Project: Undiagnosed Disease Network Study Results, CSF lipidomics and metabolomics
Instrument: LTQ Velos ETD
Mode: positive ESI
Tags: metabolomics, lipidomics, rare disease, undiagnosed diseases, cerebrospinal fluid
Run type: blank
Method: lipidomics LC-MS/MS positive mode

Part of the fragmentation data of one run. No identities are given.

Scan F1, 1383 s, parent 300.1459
106.0828 ... 541, 123.1459 ... 342, 151.1796 ... 520, 167.0062 ... 412, 177.9777 ... 779, 186.1275 ... 1514, 239.0966 ... 778, 240.0535 ... 527, 245.1098 ... 983, 254.0186 ... 948, 256.1898 ... 955, 258.1223 ... 2110, 264.1511 ... 2611, 265.1092 ... 1058, 272.0148 ... 390, 282.2448 ... 2910, 283.2569 ... 10000, 283.9673 ... 469

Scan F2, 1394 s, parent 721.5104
469.4441 ... 267, 551.4388 ... 268, 591.4327 ... 318, 595.4249 ... 571, 601.3071 ... 255, 605.3288 ... 270, 636.3449 ... 965, 637.0157 ... 381, 645.3735 ... 283, 661.3649 ... 1120, 663.2905 ... 1158, 675.4850 ... 272, 676.9741 ... 311, 685.3609 ... 1078, 703.0022 ... 462, 703.7202 ... 1008, 704.6699 ... 696, 721.5109 ... 10000

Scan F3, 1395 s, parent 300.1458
168.0610 ... 77, 172.0835 ... 301, 182.8631 ... 230, 190.2445 ... 83, 199.0163 ... 73, 210.2063 ... 175, 226.2444 ... 71, 234.2568 ... 72, 239.9152 ... 178, 241.0621 ... 630, 243.9432 ... 270, 245.0803 ... 446, 255.1597 ... 155, 258.8721 ... 220, 272.3268 ... 105, 282.1890 ... 539, 283.2356 ... 2124, 300.1501 ... 10000

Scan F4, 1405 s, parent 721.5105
387.1690 ... 1764, 465.2883 ... 1459, 481.2278 ... 1350, 507.3699 ... 1581, 591.3286 ... 1767, 595.5302 ... 1512, 605.2158 ... 2715, 619.4854 ... 1212, 636.3867 ... 6397, 661.4564 ... 10000, 663.4614 ... 5962, 664.3911 ... 1939, 684.9077 ... 1449, 685.6132 ... 5651, 702.7958 ... 1343, 703.6053 ... 9550, 704.5403 ... 6746, 713.0440 ... 1256

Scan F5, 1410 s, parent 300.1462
155.0855 ... 644, 169.1680 ... 534, 173.1103 ... 1147, 179.0126 ... 790, 181.1772 ... 784, 190.9779 ... 805, 205.1735 ... 785, 215.0197 ... 1821, 222.9430 ... 610, 240.2489 ... 2295, 241.1464 ... 3192, 243.1837 ... 1205, 245.1870 ... 707, 264.0525 ... 915, 265.1955 ... 2545, 272.2653 ... 713, 282.2670 ... 10000, 283.1183 ... 5857

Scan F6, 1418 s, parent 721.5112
425.4334 ... 1280, 489.3281 ... 1582, 497.4089 ... 1305, 575.5775 ... 1358, 595.4348 ... 1515, 605.1796 ... 1732, 633.5365 ... 1571, 636.4375 ... 6190, 637.5652 ... 1338, 661.4368 ... 7907, 662.4248 ... 1494, 663.3853 ... 5986, 664.3144 ... 1658, 675.4637 ... 1407, 685.5319 ... 4046, 703.5477 ... 10000, 704.6407 ... 5848, 712.7947 ... 1251

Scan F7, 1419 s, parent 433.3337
99.0937 ... 1819, 127.1061 ... 7134, 141.1048 ... 8042, 149.0352 ... 1908, 155.1294 ... 243, 180.9586 ... 242, 275.0823 ... 9175, 288.0656 ... 522, 289.1407 ... 10000, 293.1086 ... 2627, 307.1349 ... 2314, 320.9544 ... 734, 322.9725 ... 704, 373.2451 ... 641, 375.1831 ... 902, 397.3127 ... 488, 415.3264 ... 2250, 416.3233 ... 1313

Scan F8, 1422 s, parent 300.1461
106.0431 ... 2753, 168.2161 ... 948, 170.9523 ... 1403, 172.0235 ... 900, 178.0809 ... 2219, 205.2184 ... 1833, 211.2489 ... 838, 215.7473 ... 906, 238.9304 ... 984, 241.1274 ... 3119, 242.2190 ... 1500, 245.0716 ... 4107, 255.0940 ... 2595, 257.0572 ... 994, 265.0895 ... 1304, 282.1685 ... 7481, 283.1142 ... 10000, 283.7768 ... 3013

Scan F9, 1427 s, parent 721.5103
99.9430 ... 4117, 102.9631 ... 4276, 107.9670 ... 4763, 118.1113 ... 4114, 142.1090 ... 4791, 208.9849 ... 5212, 318.7789 ... 4522, 371.1637 ... 8396, 433.0576 ... 4782, 516.5660 ... 4900, 595.6161 ... 4963, 667.4954 ... 10000

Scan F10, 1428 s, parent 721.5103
387.3334 ... 1187, 469.2472 ... 2202, 591.3345 ... 1188, 595.4611 ... 1387, 601.0507 ... 1677, 619.4088 ... 1394, 636.3097 ... 4047, 647.5977 ... 1331, 660.8372 ... 3116, 661.6042 ... 5184, 662.6120 ... 2433, 663.4437 ... 5536, 685.4679 ... 6081, 686.5359 ... 1244, 694.5630 ... 1263, 702.5196 ... 1403, 703.5217 ... 10000, 704.4750 ... 3996

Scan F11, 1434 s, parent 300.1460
139.0411 ... 445, 179.0510 ... 1830, 197.1037 ... 686, 199.1509 ... 816, 211.2309 ... 868, 212.0932 ... 430, 218.0228 ... 844, 226.1569 ... 1481, 237.2979 ... 552, 240.2587 ... 6428, 240.9892 ... 1610, 242.2000 ... 2156, 243.0608 ... 736, 245.0540 ... 1496, 254.2755 ... 1104, 255.1767 ... 675, 282.1985 ... 7404, 283.2046 ... 10000

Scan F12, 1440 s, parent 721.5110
133.0140 ... 2924, 161.8356 ... 3378, 187.2245 ... 3043, 371.1630 ... 4314, 445.5060 ... 2943, 507.4214 ... 3016, 581.0298 ... 2933, 614.2395 ... 3194, 638.1136 ... 3390, 667.4891 ... 10000

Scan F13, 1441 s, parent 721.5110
443.2480 ... 1704, 469.3557 ... 2497, 533.3130 ... 1825, 591.3513 ... 1813, 595.2513 ... 3851, 605.1126 ... 2014, 633.3099 ... 1547, 636.5686 ... 6646, 647.5397 ... 1390, 660.4998 ... 1920, 661.4456 ... 6682, 663.6080 ... 4083, 677.1765 ... 1427, 685.4009 ... 5170, 702.6530 ... 4042, 703.5340 ... 10000, 704.5810 ... 8939, 705.6545 ... 1517

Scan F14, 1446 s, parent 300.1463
106.0852 ... 1179, 141.1848 ... 374, 168.1789 ... 709, 171.0913 ... 805, 181.1605 ... 400, 182.1054 ... 635, 199.2057 ... 1135, 213.9836 ... 488, 241.1020 ... 2805, 254.9888 ... 699, 259.2249 ... 633, 259.8452 ... 450, 263.0787 ... 858, 264.2656 ... 2185, 265.2704 ... 426, 282.1296 ... 6269, 283.2683 ... 10000

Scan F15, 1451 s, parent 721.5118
134.0791 ... 4202, 154.0351 ... 4046, 239.2327 ... 3930, 265.0547 ... 3979, 288.3243 ... 5200, 353.7498 ... 3631, 357.1470 ... 6462, 370.7147 ... 4869, 374.4498 ... 3706, 441.9822 ... 4640, 444.6768 ... 4260, 502.1805 ... 4017, 605.9097 ... 3617, 632.2132 ... 3779, 664.4882 ... 4632, 667.4869 ... 10000, 677.6099 ... 4933, 679.3813 ... 4652

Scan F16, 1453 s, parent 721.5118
469.4840 ... 1222, 575.4835 ... 1138, 591.1130 ... 1438, 604.9725 ... 1438, 633.4426 ... 1196, 635.8226 ... 1569, 636.4770 ... 3358, 637.1605 ... 1588, 647.4464 ... 1249, 661.5772 ... 6089, 662.8146 ... 1479, 663.6113 ... 4247, 683.3557 ... 979, 685.3595 ... 4117, 686.2915 ... 1987, 702.4349 ... 1639, 703.4905 ... 10000, 704.5322 ... 2481

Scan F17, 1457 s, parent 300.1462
155.1770 ... 155, 168.0783 ... 104, 180.2130 ... 96, 189.1422 ... 92, 194.1722 ... 102, 212.1908 ... 95, 236.7889 ... 188, 239.9611 ... 744, 241.0172 ... 118, 245.2438 ... 165, 254.0955 ... 196, 256.2591 ... 170, 258.0838 ... 223, 260.0853 ... 97, 273.2474 ... 154, 282.2062 ... 764, 283.1368 ... 2081, 300.1478 ... 10000

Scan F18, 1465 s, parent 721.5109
397.3067 ... 4991, 469.3500 ... 1207, 579.4283 ... 2041, 580.3247 ... 1051, 593.5641 ... 945, 594.3572 ... 1829, 595.4006 ... 1489, 636.1622 ... 2572, 636.9300 ... 3293, 660.9045 ... 1006, 661.5297 ... 5803, 662.4781 ... 1000, 663.4190 ... 5422, 685.4084 ... 3603, 686.3999 ... 1644, 702.8400 ... 2902, 703.6863 ... 10000, 704.6573 ... 2387

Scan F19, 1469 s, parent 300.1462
168.1436 ... 2044, 169.1757 ... 1233, 171.1797 ... 1488, 174.9123 ... 1261, 199.1470 ... 2297, 200.9227 ... 2621, 206.1713 ... 2028, 214.8686 ... 1717, 225.0052 ... 1838, 240.1440 ... 2550, 241.0024 ... 1559, 242.1121 ... 1433, 245.0692 ... 2231, 258.0313 ... 1198, 265.1955 ... 1434, 272.2101 ... 1594, 282.2707 ... 10000, 283.2191 ... 7107

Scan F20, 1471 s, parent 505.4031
253.0958 ... 6241, 267.0768 ... 2647, 385.1537 ... 2077, 387.2491 ... 1879, 420.9028 ... 3963, 429.0471 ... 1537, 445.1776 ... 4857, 446.2786 ... 4456, 447.0600 ... 6539, 459.4062 ... 1996, 461.3269 ... 1553, 463.1094 ... 1603, 469.3014 ... 3506, 470.1977 ... 3158, 487.3816 ... 10000, 488.3052 ... 6222, 496.3275 ... 1424, 497.1229 ... 9831

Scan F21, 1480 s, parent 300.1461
99.1110 ... 158, 170.0865 ... 69, 171.1101 ... 175, 182.1884 ... 199, 183.1275 ... 69, 214.8593 ... 454, 226.2648 ... 79, 235.0155 ... 81, 237.2298 ... 92, 238.2269 ... 121, 240.2035 ... 282, 241.1933 ... 164, 259.0127 ... 288, 282.2858 ... 1026, 283.1592 ... 1558, 300.1472 ... 10000

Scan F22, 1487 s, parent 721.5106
108.9171 ... 6264, 121.8739 ... 6097, 149.0707 ... 6151, 224.9849 ... 6620, 247.7426 ... 7744, 253.0172 ... 6029, 297.1147 ... 6349, 371.1705 ... 9066, 377.4539 ... 6060, 540.5518 ... 7365, 613.8274 ... 7681, 667.4874 ... 10000

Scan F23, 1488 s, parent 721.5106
469.1694 ... 2146, 505.2905 ... 1490, 591.3920 ... 1648, 594.3781 ... 2506, 595.4871 ... 6172, 633.4399 ... 2003, 636.3741 ... 4054, 647.5359 ... 2128, 660.4695 ... 1646, 661.4919 ... 10000, 662.4543 ... 1503, 663.3255 ... 8887, 664.3463 ... 2572, 683.2377 ... 1525, 685.3647 ... 5175, 702.7015 ... 3766, 703.6686 ... 9308, 704.5956 ... 4877

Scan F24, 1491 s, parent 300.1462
58.9917 ... 632, 95.1159 ... 677, 176.0864 ... 485, 186.0434 ... 603, 199.9228 ... 704, 205.0277 ... 486, 207.1958 ... 1008, 214.1807 ... 416, 222.2563 ... 420, 239.8323 ... 1768, 240.8168 ... 1793, 245.1508 ... 2643, 254.2661 ... 1067, 261.8326 ... 657, 281.1326 ... 1770, 282.2636 ... 2221, 283.0526 ... 10000, 283.6932 ... 591

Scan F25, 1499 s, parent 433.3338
85.1193 ... 4224, 99.0988 ... 1974, 127.0857 ... 7368, 148.9413 ... 1920, 155.1664 ... 252, 181.0368 ... 342, 275.0318 ... 9385, 289.0602 ... 10000, 293.1419 ... 2330, 307.2527 ... 1787, 320.9311 ... 701, 322.9143 ... 942, 373.2183 ... 894, 375.0399 ... 939, 397.2558 ... 288, 398.2780 ... 255, 415.2291 ... 1956, 416.2224 ... 1324

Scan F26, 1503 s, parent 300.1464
140.9634 ... 788, 142.0807 ... 1019, 157.9509 ... 656, 189.0738 ... 847, 195.0303 ... 763, 199.0935 ... 1862, 202.1823 ... 1154, 225.0872 ... 1111, 226.1631 ... 661, 237.1483 ... 770, 241.1697 ... 1131, 242.1529 ... 1962, 250.7806 ... 3031, 255.2122 ... 1562, 257.1544 ... 919, 258.0828 ... 1172, 282.1119 ... 7494, 283.1238 ... 10000

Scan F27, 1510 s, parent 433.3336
85.0769 ... 4138, 99.0430 ... 1478, 127.0433 ... 6509, 141.0935 ... 6235, 148.9728 ... 2097, 273.2995 ... 341, 275.0464 ... 8911, 289.0663 ... 10000, 293.2035 ... 2600, 307.1529 ... 2037, 318.9590 ... 325, 320.9375 ... 966, 322.8652 ... 535, 373.1947 ... 700, 375.0764 ... 714, 397.1618 ... 387, 415.1885 ... 1581, 416.2384 ... 1958

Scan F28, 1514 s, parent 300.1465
82.8984 ... 771, 114.1218 ... 2192, 170.0186 ... 960, 171.1068 ... 2196, 199.0054 ... 764, 214.1213 ... 889, 223.1510 ... 759, 240.1100 ... 5545, 241.2108 ... 1131, 245.2195 ... 4078, 255.2814 ... 3307, 256.2340 ... 1329, 258.3127 ... 1280, 262.3011 ... 764, 265.1791 ... 2306, 272.3126 ... 921, 282.3441 ... 10000, 283.2679 ... 8932

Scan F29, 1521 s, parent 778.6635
646.4781 ... 160, 693.5477 ... 124, 718.4111 ... 173, 719.7008 ... 140, 720.4720 ... 136, 731.5385 ... 638, 742.2395 ... 212, 743.6169 ... 10000, 760.7182 ... 1580, 761.6273 ... 3604, 763.1223 ... 358, 764.2110 ... 127

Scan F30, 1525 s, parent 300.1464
121.0702 ... 631, 123.9535 ... 1685, 129.1500 ... 516, 142.1429 ... 651, 168.0251 ... 2065, 180.1708 ... 1794, 210.2393 ... 1661, 215.0755 ... 2512, 217.1098 ... 1112, 227.2747 ... 3470, 240.0057 ... 3091, 245.0141 ... 2332, 255.2948 ... 944, 263.8308 ... 527, 282.2495 ... 5032, 283.2282 ... 10000, 283.9310 ... 827

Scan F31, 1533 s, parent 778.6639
646.6599 ... 258, 663.0056 ... 123, 694.0057 ... 164, 718.4931 ... 165, 720.5555 ... 144, 731.6816 ... 396, 743.6016 ... 10000, 744.3497 ... 247, 760.7531 ... 1683, 761.6446 ... 3521, 762.5272 ... 202, 763.1563 ... 198, 764.1363 ... 183

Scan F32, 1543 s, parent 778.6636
646.7892 ... 115, 694.0768 ... 103, 718.6086 ... 151, 720.4298 ... 185, 731.6484 ... 746, 743.6008 ... 10000, 760.6639 ... 1384, 761.6158 ... 3633, 762.6819 ... 218, 763.8686 ... 151, 764.5968 ... 178

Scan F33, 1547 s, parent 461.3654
83.1161 ... 1033, 85.1120 ... 4622, 99.0828 ... 4954, 113.0965 ... 806, 141.1281 ... 8062, 148.9992 ... 1431, 155.1196 ... 7139, 167.1253 ... 284, 289.1437 ... 10000, 303.0755 ... 8892, 307.1316 ... 4302, 321.1505 ... 3179, 401.1404 ... 439, 403.2240 ... 431, 425.2398 ... 258, 443.2291 ... 912, 444.2142 ... 419, 452.8974 ... 222

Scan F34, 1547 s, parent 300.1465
122.9209 ... 1232, 123.8771 ... 1224, 126.0103 ... 1692, 136.0144 ... 844, 168.0473 ... 851, 169.2009 ... 1064, 180.1870 ... 798, 188.9815 ... 2012, 213.0934 ... 1769, 227.2606 ... 1104, 244.0478 ... 1321, 245.1490 ... 4251, 247.2609 ... 754, 257.1904 ... 1896, 263.9360 ... 877, 265.2725 ... 1276, 282.1703 ... 10000, 283.1901 ... 7652

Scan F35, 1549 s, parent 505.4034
181.0894 ... 960, 253.0729 ... 6886, 262.9551 ... 1047, 267.1828 ... 1319, 268.8284 ... 1508, 357.4002 ... 1347, 387.1520 ... 1243, 389.0687 ... 1061, 420.1053 ... 1062, 421.1546 ... 2278, 445.3450 ... 3032, 446.5483 ... 1173, 447.2293 ... 3726, 447.9095 ... 964, 471.5344 ... 1038, 487.3461 ... 6752, 488.2790 ... 4506, 497.0426 ... 10000

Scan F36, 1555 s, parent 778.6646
646.5493 ... 234, 663.2167 ... 128, 718.5424 ... 234, 720.5646 ... 165, 731.5327 ... 547, 734.2409 ... 103, 742.2770 ... 112, 743.5448 ... 10000, 760.5946 ... 1465, 761.5478 ... 3735, 762.8364 ... 231, 763.6283 ... 121

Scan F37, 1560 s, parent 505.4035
253.0984 ... 9254, 267.0121 ... 994, 269.0527 ... 3137, 333.2328 ... 1181, 368.4181 ... 1135, 375.1979 ... 1189, 393.1214 ... 1193, 420.4034 ... 1110, 421.1755 ... 1038, 431.3863 ... 2679, 445.3175 ... 3947, 446.2508 ... 1013, 447.2993 ... 3780, 448.3903 ... 1581, 460.6615 ... 1173, 487.5477 ... 8483, 488.4241 ... 7979, 497.0556 ... 10000

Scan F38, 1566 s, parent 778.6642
507.5574 ... 333, 535.3627 ... 126, 547.5416 ... 192, 646.5040 ... 172, 718.4713 ... 193, 720.5945 ... 248, 731.5308 ... 519, 743.5878 ... 10000, 760.7154 ... 1506, 761.5822 ... 3540, 762.6962 ... 378, 763.7925 ... 144, 764.8218 ... 147

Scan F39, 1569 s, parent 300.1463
100.1348 ... 447, 152.0012 ... 897, 169.1836 ... 196, 206.1913 ... 336, 210.0792 ... 645, 212.0802 ... 279, 215.9236 ... 320, 225.2352 ... 1454, 234.2594 ... 439, 240.2519 ... 896, 241.9194 ... 259, 245.1497 ... 1597, 259.0786 ... 242, 265.3322 ... 518, 272.1827 ... 364, 282.3006 ... 3746, 283.2690 ... 10000

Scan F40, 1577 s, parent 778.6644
507.4462 ... 377, 521.4915 ... 175, 535.5233 ... 208, 646.5587 ... 251, 718.4922 ... 124, 720.7191 ... 157, 731.5744 ... 497, 742.6559 ... 696, 743.6362 ... 10000, 760.7240 ... 1949, 761.5961 ... 3379, 762.7120 ... 187, 763.7219 ... 217

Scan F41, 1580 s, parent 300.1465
100.0664 ... 2768, 189.1250 ... 602, 199.9932 ... 856, 212.1870 ... 1457, 215.0898 ... 1086, 232.0084 ... 1641, 237.0905 ... 2763, 239.9575 ... 2394, 241.1945 ... 1674, 245.1925 ... 759, 254.1992 ... 1524, 256.1721 ... 5049, 264.2392 ... 627, 265.1113 ... 1885, 282.1999 ... 5375, 283.0484 ... 10000, 284.0539 ... 456

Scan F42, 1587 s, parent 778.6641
507.5049 ... 292, 521.5175 ... 205, 535.5983 ... 112, 646.6539 ... 201, 693.9007 ... 271, 718.7964 ... 146, 720.5322 ... 122, 731.6047 ... 542, 742.8215 ... 644, 743.6705 ... 10000, 760.0396 ... 221, 760.8400 ... 1914, 761.6618 ... 3406, 762.7023 ... 295, 763.6218 ... 186, 778.6646 ... 4490

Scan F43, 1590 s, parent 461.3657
85.0997 ... 3845, 97.1235 ... 335, 99.0798 ... 4231, 113.1124 ... 570, 141.0867 ... 8027, 149.0340 ... 854, 155.1254 ... 6753, 167.0428 ... 228, 209.0012 ... 254, 289.0764 ... 10000, 301.7715 ... 392, 303.1264 ... 8418, 307.1699 ... 3833, 321.2198 ... 3647, 401.1628 ... 467, 403.2673 ... 449, 443.3778 ... 693, 452.8983 ... 243

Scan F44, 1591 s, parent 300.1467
97.0142 ... 778, 123.1330 ... 2450, 166.1174 ... 634, 168.2022 ... 1180, 171.0038 ... 1236, 178.0975 ... 1807, 205.1738 ... 1064, 240.1013 ... 3327, 241.1308 ... 1788, 242.1157 ... 941, 245.1636 ... 3475, 247.2822 ... 2741, 254.1431 ... 2261, 264.0635 ... 1412, 265.2894 ... 977, 266.1678 ... 991, 281.9999 ... 5257, 283.1972 ... 10000

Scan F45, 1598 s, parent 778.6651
507.3863 ... 117, 646.6492 ... 126, 693.9704 ... 105, 718.4789 ... 202, 731.5994 ... 696, 743.5982 ... 10000, 760.6663 ... 1292, 761.6079 ... 3462, 762.6395 ... 312, 763.6075 ... 226

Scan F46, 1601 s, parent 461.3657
83.1135 ... 620, 85.0757 ... 4224, 97.1238 ... 174, 99.0708 ... 4041, 141.1011 ... 7900, 149.0073 ... 1178, 155.1074 ... 5698, 167.1139 ... 222, 289.0962 ... 10000, 301.1478 ... 168, 303.0915 ... 8496, 307.1471 ... 3486, 321.1954 ... 2781, 401.1165 ... 448, 403.0946 ... 645, 405.2214 ... 129, 443.2456 ... 832, 452.8356 ... 273

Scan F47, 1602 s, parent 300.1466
108.0979 ... 370, 114.1360 ... 982, 121.0692 ... 612, 126.1597 ... 574, 156.0572 ... 1188, 168.9490 ... 658, 171.0764 ... 1026, 184.8831 ... 510, 200.0875 ... 1998, 226.1628 ... 1893, 239.7474 ... 1530, 241.1656 ... 3039, 245.1051 ... 2979, 258.0125 ... 801, 265.3218 ... 4167, 272.2455 ... 1767, 282.2577 ... 7249, 283.2385 ... 10000

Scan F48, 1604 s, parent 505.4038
253.0852 ... 10000, 269.0601 ... 929, 271.0367 ... 1300, 345.0506 ... 773, 370.9874 ... 852, 387.1284 ... 924, 413.3540 ... 795, 420.9716 ... 1092, 444.3691 ... 882, 445.3456 ... 2256, 447.1054 ... 2747, 449.1150 ... 768, 451.1946 ... 952, 463.1421 ... 920, 475.1890 ... 998, 487.2866 ... 9907, 488.1536 ... 5522, 497.0571 ... 7029

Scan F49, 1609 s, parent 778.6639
507.5082 ... 146, 693.3685 ... 111, 720.4968 ... 182, 731.6671 ... 516, 743.6121 ... 10000, 760.6623 ... 1381, 761.5989 ... 3296, 762.4755 ... 335, 763.5917 ... 142

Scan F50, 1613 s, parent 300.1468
114.1336 ... 1026, 116.1352 ... 1389, 124.0337 ... 757, 155.9569 ... 1755, 179.1775 ... 1236, 183.8957 ... 2360, 186.2023 ... 708, 195.2300 ... 1813, 212.2691 ... 1888, 241.2360 ... 2437, 245.0740 ... 2644, 248.0653 ... 950, 264.1663 ... 1806, 266.2168 ... 914, 281.2444 ... 1082, 282.1949 ... 10000, 283.3295 ... 9550, 284.0770 ... 1253

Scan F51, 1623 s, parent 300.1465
83.0732 ... 1048, 156.1517 ... 2998, 168.0985 ... 3049, 171.1439 ... 10000, 179.0212 ... 1916, 195.1731 ... 5709, 215.0141 ... 3027, 219.0179 ... 4556, 226.9267 ... 2360, 245.0049 ... 4102, 248.9796 ... 3095, 273.3037 ... 2998, 283.2242 ... 9505

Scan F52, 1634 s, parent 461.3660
83.0766 ... 870, 85.0982 ... 4102, 99.0771 ... 4148, 141.0609 ... 8198, 149.0463 ... 1305, 155.0892 ... 6187, 167.1346 ... 253, 287.9384 ... 275, 289.0924 ... 10000, 301.7155 ... 224, 303.1157 ... 8188, 307.1427 ... 3955, 321.1870 ... 2612, 401.1486 ... 459, 403.2220 ... 426, 425.2603 ... 231, 443.2023 ... 639, 444.1616 ... 272

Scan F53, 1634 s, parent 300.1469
127.9431 ... 3068, 143.9457 ... 1587, 148.9708 ... 635, 171.0751 ... 1973, 177.0241 ... 1353, 183.9448 ... 841, 194.1032 ... 3749, 212.2333 ... 543, 240.7489 ... 5746, 245.2158 ... 4452, 256.2609 ... 1970, 258.1055 ... 1187, 258.9532 ... 2190, 264.1176 ... 1283, 282.2642 ... 10000, 282.9983 ... 9569, 283.8722 ... 897

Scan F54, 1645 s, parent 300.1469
114.0728 ... 650, 116.0260 ... 482, 161.1481 ... 512, 167.1447 ... 1095, 168.1115 ... 3657, 201.1588 ... 555, 212.2476 ... 1071, 214.9467 ... 2079, 226.0517 ... 525, 237.0977 ... 2104, 242.8988 ... 772, 245.2164 ... 1934, 254.1586 ... 508, 257.2705 ... 889, 259.2458 ... 1019, 264.1558 ... 876, 282.2332 ... 9178, 283.1929 ... 10000

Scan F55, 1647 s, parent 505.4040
205.7898 ... 898, 252.9471 ... 10000, 266.9705 ... 2492, 331.3554 ... 881, 333.0956 ... 853, 379.1004 ... 1690, 389.0207 ... 1297, 395.2798 ... 1407, 417.1630 ... 869, 423.3345 ... 900, 437.3585 ... 1080, 445.1670 ... 3369, 447.2684 ... 3481, 451.8793 ... 979, 469.3719 ... 1195, 487.3723 ... 5646, 488.3088 ... 7186, 496.9057 ... 3778

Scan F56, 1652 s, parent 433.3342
83.0899 ... 369, 85.1103 ... 4253, 99.0657 ... 2089, 127.1061 ... 5708, 141.1071 ... 8691, 149.0395 ... 2255, 275.0893 ... 9785, 289.1312 ... 10000, 293.1850 ... 2803, 307.2251 ... 2405, 320.9849 ... 912, 322.8560 ... 836, 373.3135 ... 350, 375.0987 ... 346, 397.3181 ... 415, 415.2016 ... 1257, 416.3402 ... 1860, 425.1103 ... 529

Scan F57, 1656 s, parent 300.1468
106.0417 ... 915, 112.1098 ... 789, 113.1412 ... 288, 114.0400 ... 679, 146.0397 ... 1500, 156.1505 ... 770, 179.8477 ... 1170, 239.8158 ... 2395, 241.2304 ... 1037, 242.0847 ... 1481, 245.2560 ... 1185, 265.0779 ... 916, 282.1818 ... 3180, 283.1905 ... 10000

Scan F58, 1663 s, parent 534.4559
186.0764 ... 320, 256.3003 ... 355, 257.1259 ... 368, 281.0171 ... 300, 282.0915 ... 366, 420.3731 ... 356, 449.1676 ... 657, 458.3865 ... 399, 474.1586 ... 1185, 475.4293 ... 761, 476.3457 ... 1033, 477.3488 ... 883, 481.3424 ... 533, 487.3597 ... 387, 498.4158 ... 377, 516.4393 ... 3542, 517.4241 ... 2263, 534.4543 ... 10000

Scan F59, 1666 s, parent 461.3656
83.0999 ... 880, 85.0903 ... 3738, 97.1050 ... 271, 99.0668 ... 4829, 113.0671 ... 836, 141.0625 ... 8457, 149.0543 ... 806, 155.0909 ... 6323, 166.9820 ... 334, 255.1277 ... 191, 289.0907 ... 10000, 303.1012 ... 8936, 307.1451 ... 3853, 321.1789 ... 3030, 401.2201 ... 284, 403.1887 ... 359, 443.3598 ... 905, 444.2886 ... 176

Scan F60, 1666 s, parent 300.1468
168.2173 ... 1528, 170.9760 ... 3058, 186.2252 ... 2924, 189.1224 ... 926, 193.1278 ... 2319, 221.1752 ... 4476, 229.1762 ... 1932, 237.0872 ... 3239, 242.1784 ... 2327, 245.2166 ... 10000, 254.1951 ... 7358, 255.1257 ... 1805, 259.0995 ... 5808, 265.1646 ... 6564, 282.2888 ... 5421
